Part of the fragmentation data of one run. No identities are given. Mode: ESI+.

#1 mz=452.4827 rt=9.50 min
# MZ,Relative intensity
436.277,29
435.248,25
434.223,100
433.242,50
415.289,10
409.211,15
408.195,26
407.212,81
406.165,18
360.132,11
271.130,17
257.168,17
236.030,15
222.036,19

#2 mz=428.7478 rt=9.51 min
# MZ,Relative intensity
412.239,8
411.230,22
410.240,100
409.262,15
392.275,16
384.229,26
382.258,29
366.239,12
357.238,11
356.207,32
325.162,12
243.162,9
233.148,7
168.117,17

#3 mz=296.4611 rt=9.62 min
# MZ,Relative intensity
280.217,11
279.226,100
278.324,6
261.230,19
243.258,12
233.222,3
195.189,5
183.176,7
177.140,3
141.185,16
135.178,2
123.161,3
121.160,13
119.091,2

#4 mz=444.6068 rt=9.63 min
# MZ,Relative intensity
428.214,38
427.253,25
426.229,100
425.273,20
411.179,9
410.222,45
409.224,18
408.221,19
400.237,17
372.260,10
344.169,14
343.152,77
316.212,11
215.139,10

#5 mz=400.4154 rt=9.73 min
# MZ,Relative intensity
384.246,3
383.174,24
382.212,100
365.211,2
364.217,10
358.232,2
354.215,2
341.227,2
340.201,7
296.310,2
214.077,3
213.178,2
171.184,1
170.120,12

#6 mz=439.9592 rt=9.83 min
# MZ,Relative intensity
424.157,2
423.242,20
422.202,100
421.215,9
420.217,20
404.364,3
379.234,5
368.184,3
362.094,2
325.142,5
257.167,7
236.055,3
227.065,3
222.004,3

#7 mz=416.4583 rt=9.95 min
# MZ,Relative intensity
399.239,24
398.233,100
397.220,16
381.269,11
380.226,31
374.256,13
370.301,7
344.177,11
343.114,5
326.221,8
302.234,16
261.174,6
243.169,5
200.074,9

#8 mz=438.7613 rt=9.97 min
# MZ,Relative intensity
422.178,100
421.255,21
420.214,30
419.221,12
412.206,5
407.138,4
403.386,4
396.099,5
366.151,5
325.146,31
311.195,10
303.161,4
277.138,4
227.131,6

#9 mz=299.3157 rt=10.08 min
# MZ,Relative intensity
283.022,12
281.773,12
281.143,47
280.216,56
279.266,37
267.094,53
263.167,100
246.136,17
245.248,64
239.162,86
226.061,14
225.120,84
179.228,17
150.084,20

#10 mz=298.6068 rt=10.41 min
# MZ,Relative intensity
281.213,13
281.023,11
280.315,43
279.878,13
279.228,100
262.960,15
262.182,12
258.897,10
243.107,7
239.209,13
225.209,8
198.084,7
157.053,11
135.022,9

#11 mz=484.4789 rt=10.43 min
# MZ,Relative intensity
468.206,15
467.209,39
466.219,100
452.235,10
450.265,8
448.233,9
440.201,26
423.207,9
422.233,25
412.214,9
396.165,21
341.124,19
313.092,9
301.132,11

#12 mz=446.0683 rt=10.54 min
# MZ,Relative intensity
429.219,30
428.228,100
427.201,7
426.246,14
414.216,2
411.223,3
410.225,8
408.204,3
396.310,2
356.129,2
332.275,2
331.184,2
330.200,7
215.176,2

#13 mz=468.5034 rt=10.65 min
# MZ,Relative intensity
452.247,31
451.271,29
450.244,100
449.270,10
439.235,9
438.190,24
432.189,14
424.198,49
357.136,76
343.155,38
325.177,13
300.193,12
299.209,78
208.086,8

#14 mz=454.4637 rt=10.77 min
# MZ,Relative intensity
445.164,10
437.072,13
436.231,34
384.204,34
382.176,29
370.150,21
343.165,100
325.129,17
300.162,10
299.097,59
283.223,12
207.108,24
194.081,35
193.039,13

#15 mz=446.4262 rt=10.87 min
# MZ,Relative intensity
430.243,7
429.258,29
428.250,100
414.226,16
411.233,17
410.265,66
401.275,6
400.208,8
357.237,15
356.206,57
338.216,6
233.209,10
215.155,9
214.080,15

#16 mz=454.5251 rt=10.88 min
# MZ,Relative intensity
438.153,2
385.233,1
384.146,8
382.152,4
344.119,18
343.155,100
341.178,2
300.173,6
299.165,29
297.198,2
269.150,2
255.100,2
194.031,5
193.047,10

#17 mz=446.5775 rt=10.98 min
# MZ,Relative intensity
429.241,27
428.235,93
414.198,42
411.176,10
410.234,40
375.174,24
374.180,100
356.209,39
338.249,11
261.159,44
243.165,21
233.214,12
215.191,10
186.111,55

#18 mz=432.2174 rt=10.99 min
# MZ,Relative intensity
415.234,15
414.185,100
413.239,47
412.320,41
397.219,22
396.235,19
312.270,16
311.352,26
261.173,45
243.081,16
229.111,19
186.180,14
170.145,29
161.132,57

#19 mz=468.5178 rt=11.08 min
# MZ,Relative intensity
451.309,37
450.228,34
411.259,14
399.144,12
398.188,71
397.179,23
396.152,33
312.055,6
301.135,9
297.161,57
283.180,20
208.072,66
207.094,100
206.074,8

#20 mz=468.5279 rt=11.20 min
# MZ,Relative intensity
451.212,18
450.211,48
440.253,18
399.173,15
398.219,49
397.238,8
396.194,44
297.148,31
283.189,7
209.044,10
208.060,100
207.072,62
206.176,7
151.054,9

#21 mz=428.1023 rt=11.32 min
# MZ,Relative intensity
411.262,18
410.229,100
409.295,8
392.257,25
382.254,16
356.203,7
326.172,10
325.142,55
261.121,21
243.186,78
194.111,24
168.129,56
161.148,10
155.091,8

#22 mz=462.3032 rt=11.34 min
# MZ,Relative intensity
445.238,3
444.207,13
429.215,27
428.282,100
411.300,4
410.239,11

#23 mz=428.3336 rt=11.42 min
# MZ,Relative intensity
411.235,39
410.229,100
392.211,25
382.298,24
372.169,11
356.230,17
325.133,35
261.077,29
243.180,15
212.076,10
196.110,10
194.087,36
168.127,72
161.122,13

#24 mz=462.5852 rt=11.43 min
# MZ,Relative intensity
445.246,5
444.239,20
430.170,4
429.236,26
428.244,100
427.744,2
426.277,2
416.244,2
411.243,4
410.253,9
372.206,1

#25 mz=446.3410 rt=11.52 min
# MZ,Relative intensity
429.219,23
428.240,100
427.232,6
426.211,5
411.272,7
410.292,7
400.296,6
262.189,6
261.136,32
244.166,4
243.196,13
189.138,5
186.151,9
161.171,16

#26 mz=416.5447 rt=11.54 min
# MZ,Relative intensity
400.186,2
399.213,30
398.239,100
384.203,6
383.160,27
381.284,3
380.262,9
370.256,1
344.187,2
302.200,2

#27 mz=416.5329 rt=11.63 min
# MZ,Relative intensity
399.251,10
398.249,100
385.180,2
384.136,14
383.148,64
381.225,1
380.241,9
374.275,3
366.204,4
356.303,1
344.194,5
261.143,2
196.022,1

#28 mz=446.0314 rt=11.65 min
# MZ,Relative intensity
428.254,32
426.228,60
411.234,27
410.197,100
392.273,15
360.211,20
285.193,18
284.201,20
261.176,17
246.059,44
243.182,35
215.206,21
187.132,38
161.156,20

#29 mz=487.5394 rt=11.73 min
# MZ,Relative intensity
469.208,17
459.273,5
417.215,7
416.252,21
415.258,41
399.251,7
326.086,9
325.161,100
307.212,5
299.099,7
281.144,9
253.084,26
185.134,32
169.030,7

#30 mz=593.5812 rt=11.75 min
# MZ,Relative intensity
577.222,2
576.198,13
575.165,40
551.216,7
550.234,30
549.222,100
547.157,2
532.159,1
343.197,4
326.122,6
325.143,19
299.140,6
272.956,2

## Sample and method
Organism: Fungi
Mass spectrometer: amaZon X
Preparation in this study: Crude extracts of fungal strains in pure culture analysed by UPLC-ESI-MS/MS on an amaZon X ion trap.
Study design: Crude extracts of many fungal strains isolated from plant root endosphere were profiled by UPLC-ESI-MS/MS for chemotaxonomy. Each run is a different strain in pure culture.
Setting: root endosphere isolate
Method: UPLC-ESI-MS/MS, amaZon X
Material: crude extract of pure fungal culture
Study: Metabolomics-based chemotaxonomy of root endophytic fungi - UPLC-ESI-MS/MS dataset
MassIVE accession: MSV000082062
